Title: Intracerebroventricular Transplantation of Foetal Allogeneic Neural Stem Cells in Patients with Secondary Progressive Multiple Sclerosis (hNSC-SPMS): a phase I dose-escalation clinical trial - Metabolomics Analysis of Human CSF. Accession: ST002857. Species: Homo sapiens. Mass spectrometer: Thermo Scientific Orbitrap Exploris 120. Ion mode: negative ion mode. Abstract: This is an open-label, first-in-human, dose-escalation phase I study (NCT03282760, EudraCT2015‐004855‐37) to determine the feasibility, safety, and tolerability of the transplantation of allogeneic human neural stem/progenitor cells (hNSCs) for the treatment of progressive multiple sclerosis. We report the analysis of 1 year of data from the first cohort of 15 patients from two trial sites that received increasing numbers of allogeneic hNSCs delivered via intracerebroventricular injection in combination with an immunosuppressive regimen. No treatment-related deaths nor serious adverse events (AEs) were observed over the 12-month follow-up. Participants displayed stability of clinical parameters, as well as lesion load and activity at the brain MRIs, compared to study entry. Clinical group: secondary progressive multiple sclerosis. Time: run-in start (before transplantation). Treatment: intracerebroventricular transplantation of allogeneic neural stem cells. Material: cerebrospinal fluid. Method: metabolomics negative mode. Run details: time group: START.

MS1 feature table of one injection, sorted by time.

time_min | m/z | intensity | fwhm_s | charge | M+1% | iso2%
2.87 | 504.1216 | 1.2e6 | 1 | 1 | 30 | -
2.87 | 300.0257 | 1.0e6 | 2 | - | - | -
2.87 | 118.9328 | 6.4e5 | 10 | - | - | -
2.87 | 449.0433 | 6.3e5 | 1 | - | - | -
2.87 | 551.1477 | 5.5e5 | 2 | - | - | -
2.87 | 301.0233 | 5.2e5 | 2 | - | - | -
2.87 | 597.0808 | 4.9e5 | 2 | - | - | -
2.87 | 275.0543 | 4.9e5 | 3 | - | - | -
2.87 | 931.1304 | 4.8e5 | 3 | 1 | 72 | -
2.87 | 561.0536 | 3.9e5 | 1 | - | - | -
2.87 | 663.1047 | 3.3e5 | 2 | - | - | -
2.87 | 860.0904 | 2.3e5 | 4 | - | - | -
2.87 | 818.5921 | 2.2e5 | 3 | - | - | -
2.87 | 671.1542 | 1.1e6 | 1 | - | - | -
2.87 | 611.1327 | 9.5e5 | 1 | - | - | -
2.87 | 465.1103 | 6.6e5 | 1 | - | - | -
2.87 | 565.1640 | 3.8e5 | 1 | - | - | -
2.87 | 930.1330 | 3.8e5 | 3 | - | - | -
2.87 | 725.1059 | 3.3e5 | 2 | - | - | -
2.87 | 134.8662 | 4.9e5 | 5 | - | - | -
2.87 | 589.3363 | 2.2e5 | 3 | - | - | -
2.88 | 166.9937 | 2.7e5 | 3 | - | - | -
2.88 | 221.1215 | 2.2e5 | 1 | - | - | -
2.88 | 587.3392 | 5.3e5 | 3 | - | - | -
2.88 | 445.2395 | 4.7e5 | 2 | - | - | -
2.88 | 929.1324 | 4.4e5 | 3 | - | - | -
2.89 | 239.0775 | 9.4e5 | 9 | - | - | -
2.89 | 803.1064 | 4.9e5 | 12 | - | - | -
2.89 | 519.3907 | 4.6e5 | 3 | - | - | -
2.89 | 68.9958 | 2.4e5 | 1 | - | - | -
2.89 | 236.0962 | 1.8e5 | 23 | - | - | -
2.89 | 894.1565 | 1.2e6 | 4 | - | - | -
2.89 | 449.2578 | 6.4e5 | 2 | 1 | 29 | -
2.89 | 593.3733 | 4.7e5 | 5 | 1 | 33 | -
2.89 | 369.2501 | 4.6e5 | 2 | - | - | -
2.89 | 65.0145 | 4.6e5 | 6 | - | - | -
2.89 | 804.1065 | 4.1e5 | 9 | 1 | 70 | -
2.89 | 613.5414 | 4.1e5 | 2 | - | - | -
2.89 | 611.3835 | 3.4e5 | 3 | - | - | -
2.89 | 149.0608 | 2.0e5 | 2 | - | - | -
2.89 | 129.0557 | 2.0e5 | 3 | - | - | -
2.89 | 103.0401 | 1.9e5 | 4 | - | - | -
2.89 | 163.0401 | 1.7e5 | 3 | - | - | -
2.89 | 479.3377 | 1.4e5 | 2 | - | - | -
2.89 | 128.0353 | 1.2e5 | 4 | - | - | -
2.89 | 516.3911 | 1.1e5 | 3 | - | - | -
2.89 | 448.0634 | 9.8e4 | 3 | - | - | -
2.89 | 599.0788 | 9.6e4 | 2 | - | - | -
2.90 | 895.1547 | 1.1e6 | 4 | 1 | 58 | 32
2.90 | 473.3850 | 9.1e5 | 2 | 1 | 38 | -
2.90 | 533.3518 | 8.4e5 | 3 | 1 | 38 | -
2.90 | 407.2656 | 5.8e5 | 2 | 1 | 14 | -
2.90 | 617.4823 | 3.9e5 | 2 | 1 | 46 | -
2.90 | 701.5029 | 3.8e5 | 2 | - | - | -
2.90 | 583.4944 | 3.4e5 | 2 | - | - | -
2.90 | 845.6140 | 3.3e5 | 4 | 1 | 75 | -
2.90 | 611.3290 | 2.3e5 | 3 | - | - | -
2.90 | 171.1027 | 1.6e5 | 2 | - | - | -
2.90 | 551.3627 | 1.5e5 | 3 | - | - | -
2.90 | 254.2206 | 1.3e5 | 2 | - | - | -
2.90 | 435.2417 | 1.1e5 | 1 | - | - | -
2.90 | 242.1761 | 1.0e5 | 3 | - | - | -
2.90 | 329.2884 | 1.0e5 | 4 | - | - | -
2.90 | 701.5214 | 8.7e5 | 2 | 1 | 40 | -
2.90 | 627.5207 | 6.9e5 | 1 | 1 | 38 | -
2.90 | 585.5102 | 4.2e5 | 2 | 1 | 45 | -
2.90 | 803.6625 | 3.6e5 | 2 | 1 | 69 | -
2.90 | 427.2002 | 3.3e5 | 1 | - | - | -
2.90 | 227.2017 | 1.8e5 | 2 | - | - | -
2.90 | 641.5733 | 1.7e5 | 2 | - | - | -
2.90 | 340.2034 | 1.4e5 | 3 | - | - | -
2.91 | 701.5944 | 4.3e5 | 2 | 1 | 43 | -
2.91 | 465.3074 | 3.2e5 | 3 | - | - | -
2.91 | 312.1721 | 2.2e5 | 9 | - | - | -
2.91 | 614.5448 | 2.0e5 | 2 | - | - | -
2.91 | 557.4786 | 1.7e5 | 2 | - | - | -
2.91 | 309.1741 | 1.6e5 | 3 | - | - | -
2.91 | 269.2488 | 1.3e5 | 2 | - | - | -
2.91 | 677.4491 | 1.3e5 | 3 | - | - | -
2.91 | 469.2831 | 1.2e5 | 4 | - | - | -
2.91 | 785.6702 | 1.1e5 | 2 | - | - | -
2.91 | 615.0733 | 1.0e5 | 3 | - | - | -
2.91 | 279.2330 | 1.3e6 | 1 | 1 | 20 | -
2.91 | 283.2643 | 7.1e5 | 3 | 1 | 21 | -
2.91 | 89.0244 | 5.9e5 | 10 | - | - | -
2.91 | 265.1479 | 5.8e5 | 15 | - | - | -
2.91 | 609.5098 | 4.8e5 | 1 | - | - | -
2.91 | 537.0779 | 3.9e5 | 1 | - | - | -
2.91 | 613.0755 | 3.2e5 | 3 | - | - | -
2.91 | 953.1229 | 2.5e5 | 7 | 1 | 86 | 77
2.91 | 88.0040 | 2.2e5 | 10 | - | - | -
2.91 | 87.0088 | 2.0e5 | 22 | - | - | -
2.91 | 156.9123 | 1.2e5 | 3 | - | - | -
2.91 | 126.9647 | 7.0e5 | 36 | - | - | -
2.91 | 956.1517 | 1.9e5 | 2 | 1 | 66 | -
2.91 | 277.1844 | 1.1e5 | 6 | - | - | -
2.91 | 285.0832 | 1.1e5 | 5 | - | - | -
2.92 | 371.0659 | 1.0e6 | 2 | 1 | 18 | -
2.92 | 748.1470 | 9.8e5 | 1 | 1 | 63 | 44
2.92 | 715.6102 | 2.1e5 | 1 | - | - | -
